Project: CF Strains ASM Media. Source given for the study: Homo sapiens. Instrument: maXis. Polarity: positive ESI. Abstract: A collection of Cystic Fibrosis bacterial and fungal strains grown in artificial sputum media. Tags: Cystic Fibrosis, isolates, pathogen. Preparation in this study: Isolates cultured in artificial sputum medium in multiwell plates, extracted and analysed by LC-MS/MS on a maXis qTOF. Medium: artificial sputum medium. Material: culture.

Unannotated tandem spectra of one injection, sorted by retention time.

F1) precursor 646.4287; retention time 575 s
m/e:
646.4269 234.1463 235.1548 260.1675 207.1399 216.0986 264.2722 223.1017 586.4029 587.4028 534.3020 535.3164 265.1004 474.2781
relative abundance:
100 26 22 22 20 20 20 17 16 16 16 15 15 14

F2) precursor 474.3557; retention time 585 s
m/e:
474.3530 362.2327 363.2371 135.0464 153.0552 197.0805 365.1905 362.1865 305.1798 152.9982 472.3442 471.3320 234.1910 133.0894
relative abundance:
100 43 18 16 15 15 13 11 10 10 10 10 9 9

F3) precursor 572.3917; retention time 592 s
m/e:
572.3893 266.1366 248.1256 400.2443 512.3719 288.1186 460.2624 99.0806 569.5704 317.1705 202.1217 312.2968 249.1209 161.0561
relative abundance:
100 49 45 38 30 29 29 29 25 23 23 21 21 20

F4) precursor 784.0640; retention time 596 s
m/e:
184.0743 186.1241 157.1034 175.1333 689.6439 244.1701 781.5565 117.0917 314.2181 259.1570 203.1264 215.1460 262.2028 545.3715
relative abundance:
100 29 26 25 24 19 18 17 15 14 14 12 11 11

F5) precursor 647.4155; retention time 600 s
m/e:
264.2688 645.4899 282.2780 252.2660 235.1270 265.2712 535.3093 647.4156 193.9812 262.2500 239.0959 123.0823 299.1761 99.0845
relative abundance:
100 53 36 22 21 21 14 13 12 12 12 10 10 9

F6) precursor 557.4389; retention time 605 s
m/e:
557.4388 555.3762 457.2719 111.0819 203.1289 265.2724 231.0894 163.1465 517.3572 325.1212 315.2932 515.3967 265.3048 345.7101
relative abundance:
100 11 10 9 9 9 9 9 9 8 8 8 8 8

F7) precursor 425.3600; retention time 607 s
m/e:
425.3595 327.0778 132.0824 135.1176 97.1020 211.1681 159.1118 200.1989 211.0786 121.0640 221.2250 203.1092 343.0947 370.3202
relative abundance:
100 8 7 6 6 5 5 5 5 5 4 4 4 3

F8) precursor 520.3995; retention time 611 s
m/e:
250.1438 520.3962 408.2730 149.0991 278.1384 296.1475 191.1071 251.1511 163.1124 123.1153 181.1270 208.0563 268.1648 119.0383
relative abundance:
100 52 28 23 22 21 19 16 14 11 10 10 10 10

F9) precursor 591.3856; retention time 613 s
m/e:
591.3849 310.3098 327.3328 264.2680 309.3268 588.5538 532.3614 311.3147 282.2758 421.2411 307.1180 529.4421 479.2581 179.1084
relative abundance:
100 54 28 24 23 19 18 15 15 15 14 14 13 13

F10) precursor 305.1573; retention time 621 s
m/e:
175.0623 147.0699 202.0849 215.0883 176.0678 130.0636 188.0719 145.0826 216.0982 144.0477 286.1884 178.0485 108.0708 67.9074
relative abundance:
100 21 15 15 13 12 12 12 12 11 11 11 10 10

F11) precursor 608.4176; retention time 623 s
m/e:
608.4210 605.3968 605.4354 239.0522 606.4002 606.4806 447.3533 306.1859 85.1002 416.2419 313.3264 337.0931 437.3362 495.3087
relative abundance:
100 91 81 79 65 39 38 38 36 36 35 35 35 35

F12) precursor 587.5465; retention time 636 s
m/e:
587.5486 585.4749 313.2734 137.1539 110.0744 421.1397 238.0766 539.3155 115.0769 189.9739 209.2285 324.0934 564.8061 529.4679
relative abundance:
100 15 14 10 10 9 8 8 7 7 7 7 7 7

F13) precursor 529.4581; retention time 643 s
m/e:
529.4605 527.4529 283.2640 121.1053 308.2927 182.1647 453.2882 123.1152 403.2571 467.3684 300.2838 264.8642 169.0796 485.3953
relative abundance:
100 20 13 10 10 10 9 9 9 9 8 8 7 7

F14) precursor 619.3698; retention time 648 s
m/e:
619.3723 264.2651 177.0904 559.5115 415.9762 539.9973 264.3023 220.9621 477.9908 558.0224 277.1324 490.3514 332.2754 134.9491
relative abundance:
100 93 49 36 34 32 31 28 28 27 24 24 24 23

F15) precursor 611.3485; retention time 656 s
m/e:
313.1808 553.3864 554.3880 609.3353 314.1926 608.4521 555.3913 311.3309 203.1259 221.0414 444.3395 247.2323 391.9490 570.9873
relative abundance:
100 69 49 39 25 23 22 18 16 15 14 14 14 13

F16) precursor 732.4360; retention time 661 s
m/e:
732.4323 730.5241 294.1302 184.0784 391.2871 131.0447 239.0909 676.3806 526.2676 258.1459 548.8104 591.5374 618.3932 240.0894
relative abundance:
100 53 39 27 20 19 19 19 19 17 17 16 16 16

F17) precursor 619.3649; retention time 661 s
m/e:
619.3687 540.0010 237.2426 558.0073 264.2706 616.5598 210.0138 616.5002 393.9664 312.0046 477.9918 560.5331 487.5852 158.0177
relative abundance:
100 67 41 32 28 28 24 24 21 20 20 20 19 19

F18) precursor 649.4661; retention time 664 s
m/e:
264.2686 649.4651 265.2718 647.4438 282.2786 304.1479 213.0754 262.2490 286.1406 537.2673 647.5217 536.3309 537.3412 283.2783
relative abundance:
100 75 52 36 28 27 23 20 17 16 15 15 14 14

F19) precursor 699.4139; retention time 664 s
m/e:
699.4169 605.5489 184.0741 479.5512 117.0899 261.1725 553.8705 342.3031 267.2657 120.9676 451.7537 268.2592 312.2894 637.5004
relative abundance:
100 22 19 15 15 15 14 14 14 14 13 13 13 12

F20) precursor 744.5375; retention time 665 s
m/e:
744.5422 742.5209 605.5481 630.3805 175.1297 742.5630 251.0879 123.0425 323.1848 97.0745 115.0768 740.5613 673.7729 216.1393
relative abundance:
100 41 25 25 24 22 20 16 16 15 15 15 15 14

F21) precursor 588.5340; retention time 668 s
m/e:
588.5386 499.4846 256.2403 294.2426 544.4222 487.3322 548.4070 277.2979 512.9365 201.0522 261.2251 502.9459 299.1389 375.2064
relative abundance:
100 46 33 31 30 28 27 26 26 25 23 23 23 23

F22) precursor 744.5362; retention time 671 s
m/e:
744.5339 684.5111 251.0889 742.5181 742.5786 308.1438 685.5161 269.1056 262.1410 605.5432 573.3905 636.4083 305.1718 570.3685
relative abundance:
100 22 16 16 13 13 12 10 10 9 8 8 8 8

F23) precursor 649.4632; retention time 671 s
m/e:
649.4631 264.2680 647.4404 282.2763 265.2663 211.0604 589.4418 213.0739 535.3182 537.3409 536.3357 538.3384 311.0722 588.4183
relative abundance:
100 87 57 38 29 26 24 22 19 17 15 15 14 13

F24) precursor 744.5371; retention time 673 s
m/e:
744.5345 685.5246 742.5220 633.4251 687.4758 308.1501 570.3743 615.5022 262.1407 572.4062 606.5669 616.5070 617.5172 184.0728
relative abundance:
100 13 12 10 10 10 9 9 9 8 8 8 8 7

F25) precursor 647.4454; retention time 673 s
m/e:
264.2683 647.4492 213.0756 282.2791 265.2739 588.5377 252.2671 262.2539 535.3221 588.4297 587.4189 211.0569 590.4460 423.1935
relative abundance:
100 67 34 31 27 20 19 17 17 17 17 15 14 13

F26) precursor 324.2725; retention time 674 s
m/e:
324.2741 112.0185 199.0670 185.0932 287.1757 206.1176 212.1109 179.1007 222.2255 99.0173 209.8184 184.0858 175.0589 225.0734
relative abundance:
100 27 18 16 16 14 13 13 13 12 12 11 11 10

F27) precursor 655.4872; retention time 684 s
m/e:
655.4930 546.3735 264.1243 137.0979 434.2472 588.5355 544.3572 87.0458 219.1217 547.3804 283.2810 122.0918 121.0726 192.1361
relative abundance:
100 85 73 33 33 29 22 22 21 21 19 19 18 18

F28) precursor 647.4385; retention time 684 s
m/e:
264.2690 265.2730 647.4352 262.2555 282.2740 645.5396 645.8289 588.5322 249.2243 124.1121 157.1245 319.2125 206.1373 532.4631
relative abundance:
100 40 34 24 24 23 22 21 18 17 16 16 16 15

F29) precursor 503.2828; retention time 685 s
m/e:
503.2814 501.4601 457.2845 399.2276 478.8286 412.2768 175.9117 200.0635 250.1853 386.2242 367.0485 501.3539 445.4380 271.1645
relative abundance:
100 65 24 21 20 18 17 17 16 16 16 16 14 14

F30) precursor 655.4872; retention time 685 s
m/e:
655.4881 264.1251 546.3749 544.3594 282.1352 192.1378 318.2115 265.1286 317.2132 547.3783 225.0738 373.2402 236.1257 265.2688
relative abundance:
100 82 77 72 56 41 37 36 34 34 27 24 23 23

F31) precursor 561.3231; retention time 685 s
m/e:
559.3779 561.3274 559.5192 515.3169 558.4816 451.3098 310.3075 320.1648 293.3081 169.0486 558.5498 264.2693 516.3260 184.8873
relative abundance:
100 85 45 38 31 24 20 20 18 16 16 16 16 15

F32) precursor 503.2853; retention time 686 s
m/e:
503.2825 501.4590 457.2668 252.8752 184.8905 261.1736 281.1843 501.2887 289.1736 279.0683 412.2697 455.3572 242.2819 272.2137
relative abundance:
100 32 20 12 12 12 11 11 11 11 11 11 10 10

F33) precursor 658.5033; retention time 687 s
m/e:
658.5015 655.4921 546.3690 656.4903 317.2126 434.2506 547.3860 225.0819 544.3589 318.2107 655.5947 601.4357 551.3552 149.1312
relative abundance:
100 25 18 18 17 16 10 9 9 9 8 8 7 7

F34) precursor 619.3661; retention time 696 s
m/e:
619.3641 264.2699 265.2723 282.2816 540.0186 117.0901 280.2632 309.9438 413.9742 340.0231 460.9986 195.1013 617.4321 311.3171
relative abundance:
100 72 62 43 35 28 28 28 27 26 26 26 26 25

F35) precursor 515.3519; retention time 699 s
m/e:
515.3495 284.2619 189.1607 512.3542 286.1990 466.4859 353.2271 496.4478 490.4204 106.0367 256.2681 412.6723 469.3023 471.3544
relative abundance:
100 17 13 12 12 11 11 11 10 10 10 10 10 9

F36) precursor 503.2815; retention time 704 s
m/e:
503.2790 457.2817 399.2321 501.3181 119.0883 123.0558 247.2482 147.1179 168.0836 343.7318 107.0834 421.1477 501.4038 383.1057
relative abundance:
100 42 22 21 19 18 18 17 16 16 15 15 15 14

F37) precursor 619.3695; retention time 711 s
m/e:
619.3706 186.1280 540.0039 264.2771 573.3675 617.4600 617.5804 616.5704 130.1570 100.0785 552.5114 477.9823 475.9915 572.3579
relative abundance:
100 43 39 39 31 30 30 28 27 25 25 23 22 22

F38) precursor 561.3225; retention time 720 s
m/e:
561.3210 559.3814 515.3116 559.5134 513.3938 113.0619 293.2466 183.0607 320.2250 282.2817 345.3398 513.5515 516.3230 559.4313
relative abundance:
100 37 25 24 16 14 13 12 12 12 12 11 11 11

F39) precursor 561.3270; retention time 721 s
m/e:
559.3806 561.3254 559.5204 327.3365 515.3235 263.0753 192.0976 322.1138 123.9815 559.5836 460.4184 459.3612 517.3978 380.2242
relative abundance:
100 65 40 18 16 15 14 14 14 14 13 12 12 12

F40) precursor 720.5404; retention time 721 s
m/e:
720.5370 215.1442 212.9744 610.4243 80.0573 513.3903 91.0524 687.2870 203.1255 551.3287 608.4134 313.1895 577.4988 429.2637
relative abundance:
100 20 18 18 17 16 15 15 15 15 15 15 15 14

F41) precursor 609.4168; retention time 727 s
m/e:
609.4161 606.3965 99.0848 123.0760 221.0895 205.0492 428.9807 157.8684 238.2397 270.2955 163.1545 588.9023 593.5134 135.1179
relative abundance:
100 23 16 14 14 13 13 13 13 13 13 13 13 12

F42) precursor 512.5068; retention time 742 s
m/e:
256.2661 512.5134 254.2524 283.2653 469.3129 394.9555 188.9102 336.7992 253.2585 292.2280 136.0532 226.2327 399.8137 282.2934
relative abundance:
100 99 83 53 49 37 36 35 35 30 30 30 27 27

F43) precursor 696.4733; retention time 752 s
m/e:
560.4996 561.5103 562.5187 229.1508 694.6313 228.1379 289.8265 563.5274 501.9924 655.4288 304.1865 87.0451 630.9638 694.4988
relative abundance:
100 30 13 10 9 8 8 7 7 7 6 6 6 6

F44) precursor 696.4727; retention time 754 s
m/e:
560.4982 561.5018 538.5898 226.9616 631.5033 561.3898 441.2606 632.5372 197.1137 200.1175 229.1530 528.0042 132.1073 251.1357
relative abundance:
100 37 12 11 10 10 10 10 9 9 9 9 8 8

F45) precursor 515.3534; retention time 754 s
m/e:
515.3584 256.2681 283.2687 513.4144 257.2679 426.7979 513.3405 513.4953 350.7245 512.5073 137.0955 255.2349 308.8035 381.7911
relative abundance:
100 36 36 32 28 28 23 20 17 17 16 16 16 14

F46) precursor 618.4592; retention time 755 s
m/e:
560.5026 561.5007 264.2718 540.0166 156.1396 563.5143 413.9668 615.5790 180.1132 615.4364 290.2902 618.4618 280.2718 559.5186
relative abundance:
100 23 13 12 11 10 9 9 8 8 8 8 8 8

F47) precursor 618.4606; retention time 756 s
m/e:
560.5002 561.5063 616.5833 562.5138 176.0678 282.2788 336.2187 615.5392 289.9449 582.5801 252.3161 573.3709 304.8802 557.4752
relative abundance:
100 27 21 13 11 11 11 10 10 10 9 9 9 9

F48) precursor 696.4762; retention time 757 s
m/e:
560.5034 561.5095 562.5154 328.3160 161.0234 382.3169 591.4951 694.6149 533.3231 288.1841 311.2919 231.1955 282.2688 427.1912
relative abundance:
100 24 17 16 15 13 13 13 12 12 12 12 12 11

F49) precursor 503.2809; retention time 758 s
m/e:
503.2837 264.2673 445.1818 279.0873 358.2659 458.2793 459.2836 371.2341 501.4651 244.2251 399.2342 401.2436 357.1982 457.2737
relative abundance:
100 19 15 13 13 13 13 12 12 11 11 11 10 10

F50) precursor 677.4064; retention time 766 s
m/e:
677.4045 264.2695 495.2564 296.3257 537.3768 137.0189 664.4611 663.4551 376.3463 661.1602 675.4604 673.6287 87.0459 558.5165
relative abundance:
100 27 20 16 16 13 13 13 13 12 12 12 11 11

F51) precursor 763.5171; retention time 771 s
m/e:
101.0726 537.3904 640.4987 102.1302 269.1880 608.8990 693.5969 312.3001 538.3933 708.4758 184.0747 227.0818 514.3953 646.5822
relative abundance:
100 28 21 18 17 17 16 15 15 15 15 15 15 14

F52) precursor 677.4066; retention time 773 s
m/e:
551.3290 495.2653 607.3907 663.4537 608.3956 664.4567 552.3326 496.2687 677.4100 363.1673 439.2063 553.3281 607.4716 674.6614
relative abundance:
100 94 85 44 25 18 17 17 16 9 6 5 5 5

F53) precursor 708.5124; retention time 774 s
m/e:
551.3285 663.4531 607.3881 608.3940 495.2664 664.4552 609.3975 553.3278 496.2697 552.3287 706.4470 665.4481 177.1113 282.2454
relative abundance:
100 75 75 39 37 29 24 21 19 15 12 11 11 11

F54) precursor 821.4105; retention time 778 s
m/e:
685.4361 686.4404 158.1552 258.1715 160.0756 703.4626 551.3375 679.5018 156.1422 687.4270 688.4541 697.5858 242.2783 229.1592
relative abundance:
100 59 19 17 15 15 14 13 12 12 12 11 11 11

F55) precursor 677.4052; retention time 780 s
m/e:
495.2662 607.3895 551.3276 663.4533 552.3323 608.3946 496.2705 664.4587 439.1986 677.4048 383.1345 537.3931 440.2113 551.4050
relative abundance:
100 94 90 62 29 18 17 14 14 8 7 4 4 4

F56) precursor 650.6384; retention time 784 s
m/e:
264.2699 97.1059 647.4164 178.8108 285.8095 286.9971 369.2957 199.0585 282.2760 191.1731 230.8749 389.2623 163.0703 630.6234
relative abundance:
100 20 16 15 14 14 14 14 14 13 13 13 13 13

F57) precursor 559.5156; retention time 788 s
m/e:
559.5170 515.3234 242.8512 107.9717 163.0321 521.3705 502.3163 87.0440 205.1054 305.0948 173.0655 282.2815 143.0950 252.9917
relative abundance:
100 32 21 15 15 15 14 14 14 12 12 12 11 11

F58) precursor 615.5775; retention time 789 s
m/e:
615.5738 87.0458 330.1834 580.4787 613.3610 145.0874 243.9395 352.8050 283.1302 284.8125 553.4210 174.0474 253.1781 573.3550
relative abundance:
100 10 10 9 9 8 8 8 8 7 7 7 7 7

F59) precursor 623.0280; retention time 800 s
m/e:
623.0314 540.0075 477.9832 393.9712 475.9900 269.9348 558.0139 286.9559 620.8309 177.1132 455.9971 85.0616 311.2569 434.9941
relative abundance:
100 87 82 64 46 44 36 32 32 31 31 30 29 29

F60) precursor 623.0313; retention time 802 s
m/e:
540.0036 623.0327 558.0182 475.9947 540.9951 332.9304 555.4098 353.9555 579.7075 310.9344 351.9726 242.2966 478.9786 208.9693
relative abundance:
100 73 41 31 25 25 25 24 24 24 23 23 23 22

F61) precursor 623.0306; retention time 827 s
m/e:
623.0314 540.0077 558.0095 477.9886 455.9847 559.0198 494.0105 541.0062 415.9711 248.9826 478.9896 267.9466 475.9973 167.9391
relative abundance:
100 99 37 34 23 20 18 17 16 15 14 13 13 11

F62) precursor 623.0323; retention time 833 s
m/e:
623.0312 540.0026 477.9883 558.0150 351.9585 475.9979 290.9270 373.9610 478.9954 473.9909 331.9488 391.9871 342.0162 477.3900
relative abundance:
100 90 46 39 34 33 21 14 14 14 13 13 13 13
